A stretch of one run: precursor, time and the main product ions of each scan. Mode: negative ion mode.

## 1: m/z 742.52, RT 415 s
126.91/1000, 376.85/908, 298.94/602, 428.74/571, 238.75/561, 160.84/551, 216.83/551, 313.91/479, 456.79/439, 124.99/408, 584.69/398

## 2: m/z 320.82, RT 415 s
319.23/1000

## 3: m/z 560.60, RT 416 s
239.91/1000, 318.82/887, 126.91/852, 320.82/729, 241.91/685, 372.75/630, 290.83/325, 196.92/271, 240.91/266, 216.83/246, 242.91/246, 370.76/246, 543.57/207, 159.98/182

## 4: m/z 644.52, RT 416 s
126.91/1000, 216.83/504, 566.81/440

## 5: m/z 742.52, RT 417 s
126.91/1000, 376.85/427, 218.83/400, 334.83/373, 458.78/367, 296.94/347, 664.61/293, 228.82/287, 456.78/280, 584.69/273, 660.51/273, 742.52/260, 297.93/253

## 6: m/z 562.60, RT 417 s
320.82/1000, 239.91/926, 241.91/669, 126.91/648, 242.91/527, 321.83/500, 322.82/439, 318.82/432, 113.06/406, 292.81/324, 320.84/304, 294.85/257, 500.30/250

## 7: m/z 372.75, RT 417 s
311.17/1000, 312.17/419

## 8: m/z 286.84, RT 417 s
211.21/1000

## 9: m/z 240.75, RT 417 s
240.75/1000

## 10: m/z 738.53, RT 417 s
276.80/1000, 126.91/762, 216.83/683

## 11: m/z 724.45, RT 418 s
372.75/1000, 402.75/526, 374.75/470, 320.82/439, 126.91/387, 322.82/331, 370.76/233, 400.75/233, 318.83/230, 399.75/164, 322.84/153, 562.58/136, 564.59/136, 704.98/129

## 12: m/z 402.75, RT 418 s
126.91/1000, 163.00/930

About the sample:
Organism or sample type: Asparagopsis taxiformis
Instrument: Bruker timsTOF
Sample: time: Fall; material: gametophyte thalli; sampling year: 2021; site: Bat galim; chromatography: Reversed phase; Phenomenex Kinetex C18 (50 x 2.1mm,1.7um)
Project: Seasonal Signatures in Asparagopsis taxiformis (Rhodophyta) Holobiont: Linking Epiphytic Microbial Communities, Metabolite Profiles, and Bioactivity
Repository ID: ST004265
